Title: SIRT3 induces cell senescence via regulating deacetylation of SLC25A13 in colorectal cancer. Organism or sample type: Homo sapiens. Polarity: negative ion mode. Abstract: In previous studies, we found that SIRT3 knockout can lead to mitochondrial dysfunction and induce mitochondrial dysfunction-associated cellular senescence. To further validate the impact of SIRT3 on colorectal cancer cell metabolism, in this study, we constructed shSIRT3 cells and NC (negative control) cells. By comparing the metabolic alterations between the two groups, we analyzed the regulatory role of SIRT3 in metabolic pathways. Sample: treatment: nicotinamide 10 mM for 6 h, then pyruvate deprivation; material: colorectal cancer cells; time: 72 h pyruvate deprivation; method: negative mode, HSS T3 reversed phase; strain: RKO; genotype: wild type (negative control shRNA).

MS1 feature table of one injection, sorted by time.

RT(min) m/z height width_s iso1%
1.09 304.943 1.7e6 9 -
1.09 326.925 9.9e5 11 -
1.09 264.925 8.8e5 13 -
1.09 203.797 8.5e5 19 -
1.09 134.863 8.2e5 9 -
1.09 273.873 7.9e5 11 -
1.09 402.920 6.8e5 7 -
1.09 310.863 6.6e5 8 -
1.09 176.835 6.6e5 10 -
1.09 450.758 6.5e5 10 -
1.09 424.902 6.0e5 7 -
1.09 454.800 5.1e5 9 -
1.09 348.818 4.8e5 9 -
1.09 301.051 4.7e5 8 -
1.09 386.761 4.4e5 14 -
1.09 394.797 3.8e5 7 -
1.09 352.860 3.6e5 8 -
1.09 350.815 3.4e5 9 -
1.09 328.755 3.1e5 11 -
1.09 410.818 3.0e5 8 -
1.09 379.928 3.0e5 9 -
1.09 486.014 2.6e5 8 -
1.09 532.839 2.6e5 7 -
1.09 154.060 2.5e5 8 -
1.09 176.008 2.5e5 9 -
1.09 166.859 2.4e5 5 -
1.09 406.777 2.3e5 11 -
1.10 112.039 2.1e6 6 -
1.10 206.966 1.8e6 13 -
1.10 247.975 9.6e5 6 -
1.10 309.975 9.4e5 5 -
1.10 273.001 8.9e5 12 -
1.10 282.961 7.5e5 11 -
1.10 242.943 7.3e5 13 -
1.10 164.838 7.0e5 16 -
1.10 345.944 6.1e5 12 -
1.10 287.994 5.7e5 9 -
1.10 154.973 5.2e5 12 -
1.10 136.861 4.9e5 6 -
1.10 261.804 4.8e5 14 -
1.10 197.797 4.7e5 10 -
1.10 331.958 4.2e5 4 -
1.10 269.957 3.8e5 4 -
1.10 384.884 3.7e5 6 -
1.10 275.870 3.6e5 8 -
1.10 330.959 3.2e5 12 -
1.10 446.884 3.2e5 8 -
1.10 249.972 3.0e5 4 -
1.10 388.064 2.9e5 4 -
1.10 290.035 2.8e5 13 -
1.10 266.922 2.8e5 11 -
1.10 347.823 2.8e5 8 -
1.10 197.717 2.4e5 14 -
1.10 173.841 2.3e5 7 -
1.10 241.082 1.9e5 4 -
1.10 197.819 1.8e5 6 -
1.12 196.810 1.2e6 21 -
1.12 328.079 3.6e5 4 -
1.12 168.856 2.3e5 7 -
1.13 307.032 2.3e5 7 -
1.13 408.774 2.2e5 10 -
1.13 216.003 2.2e5 7 -
1.13 282.777 2.0e5 9 -
1.15 162.841 7.1e5 17 -
1.15 445.971 3.8e5 14 -
1.15 514.050 2.5e5 9 -
1.15 319.810 2.3e5 8 -
1.15 324.761 2.2e5 7 -
1.15 268.959 2.2e5 10 -
1.16 386.016 2.0e6 14 -
1.16 364.034 1.1e6 18 -
1.16 524.010 8.2e5 7 -
1.16 545.992 8.1e5 9 -
1.16 443.974 5.6e5 12 -
1.16 567.974 4.9e5 7 -
1.16 161.841 4.1e5 16 -
1.16 366.030 3.8e5 13 -
1.16 177.843 3.7e5 19 -
1.16 222.841 3.6e5 15 -
1.16 458.946 2.8e5 7 -
1.16 188.864 2.4e5 14 -
1.18 448.016 2.0e6 11 13
1.18 221.833 7.1e5 20 -
1.18 505.974 6.6e5 8 -
1.18 186.864 3.8e5 11 -
1.18 216.918 2.7e5 8 -
1.18 166.834 2.6e5 10 -
1.18 503.930 2.1e5 7 -
1.19 360.969 7.0e5 32 -
1.19 254.990 5.3e5 16 -
1.19 145.012 3.9e5 14 -
1.19 197.799 3.5e5 14 -
1.19 179.840 3.4e5 19 -
1.19 159.843 2.5e5 7 -
1.19 203.843 2.4e5 16 -
1.19 507.971 2.4e5 9 -
1.19 643.968 1.9e5 6 -
1.19 424.072 1.7e5 10 -
1.19 286.932 1.7e5 7 -
1.21 388.013 7.2e5 17 -
1.21 114.054 3.3e5 14 -
1.21 326.096 2.7e5 21 -
1.21 392.868 1.9e5 7 -
1.22 271.999 2.9e5 14 -
1.22 224.838 2.4e5 11 -
1.22 306.888 1.9e5 9 -
1.22 466.013 1.5e5 9 -
1.24 101.023 1.4e6 11 -
1.24 217.864 4.5e5 17 -
1.24 325.043 2.5e5 9 -
1.24 141.029 1.8e5 13 -
1.24 208.945 1.6e5 16 -
1.26 223.830 4.4e5 19 -
1.26 492.067 2.4e5 15 -
1.26 195.800 2.3e5 4 -
1.26 199.794 1.7e5 8 -
1.26 168.989 1.7e5 10 -
1.27 368.998 2.9e5 24 -
1.27 175.023 2.8e5 12 -
1.27 471.707 2.6e5 10 -
1.27 604.018 1.9e5 11 -
1.27 268.946 1.9e5 6 -
1.29 112.984 1.4e6 7 -
1.29 469.710 3.4e5 11 -
1.29 182.021 2.1e5 15 -
1.29 327.008 1.7e5 13 -
1.29 542.019 1.5e5 12 -
1.30 467.713 3.1e5 7 -
1.30 202.071 2.3e5 9 -
1.30 506.041 2.2e5 5 -
1.30 485.063 1.8e5 7 -
1.30 189.869 1.7e5 12 -
1.30 170.942 1.6e5 17 -
1.32 101.023 1.6e6 7 -
1.32 133.008 6.1e5 10 -
1.32 133.007 4.0e5 9 -
1.32 582.037 3.6e5 10 -
1.32 133.062 2.6e5 8 -
1.32 146.023 2.3e5 11 -
1.32 465.717 2.1e5 5 -
1.32 154.994 1.9e5 6 -
1.32 196.893 1.8e5 13 -
1.32 201.112 1.6e5 18 -
1.32 172.060 1.5e5 13 -
1.32 99.043 1.5e5 15 -
1.34 215.867 7.7e5 14 -
1.34 310.998 7.5e5 8 -
1.34 346.975 4.8e5 9 -
1.34 304.990 3.4e5 5 -
1.34 177.911 2.6e5 8 -
1.34 657.122 2.6e5 8 -
1.34 191.975 2.4e5 14 -
1.34 283.901 2.4e5 16 -
1.34 187.872 2.4e5 14 -
1.34 231.862 1.7e5 9 -
1.34 126.879 1.5e5 14 -
1.35 462.078 1.6e6 10 16
1.35 293.855 9.4e5 7 -
1.35 295.851 7.7e5 9 -
1.35 201.000 7.2e5 9 -
1.35 408.975 6.5e5 9 -
1.35 332.980 3.7e5 9 -
1.35 222.982 3.3e5 7 -
1.35 197.900 2.7e5 17 -
1.35 141.017 2.2e5 17 -
1.35 393.043 2.2e5 4 -
1.35 430.957 2.1e5 9 -
1.35 228.927 2.1e5 5 -
1.35 480.075 1.9e5 8 -
1.35 319.006 1.8e5 21 -
1.35 348.972 1.8e5 6 -
1.35 143.070 1.7e5 17 -
1.35 190.927 1.7e5 9 -
1.35 376.046 1.6e5 8 -
1.35 360.047 1.5e5 9 -
1.37 257.878 1.9e6 10 -
1.37 259.875 1.2e6 9 -
1.37 484.060 1.1e6 10 -
1.37 221.901 1.0e6 16 -
1.37 209.832 8.5e5 21 -
1.37 457.048 7.0e5 8 -
1.37 225.896 5.2e5 11 -
1.37 479.030 4.7e5 9 -
1.37 235.925 4.6e5 11 -
1.37 478.046 4.5e5 7 -
1.37 222.909 4.4e5 9 -
1.37 223.898 4.1e5 12 -
1.37 252.962 3.8e5 8 -
1.37 207.930 3.6e5 9 -
1.37 297.849 2.7e5 7 -
1.37 445.019 2.7e5 7 -
1.37 232.938 2.6e5 7 -
1.37 180.898 2.4e5 8 -
1.37 261.872 2.4e5 8 -
1.37 299.098 1.8e5 5 -
1.37 339.068 1.6e5 11 -
1.38 217.990 9.1e5 10 -
1.38 380.002 7.0e5 9 -
1.38 456.064 6.2e5 8 -
1.38 420.020 6.1e5 9 -
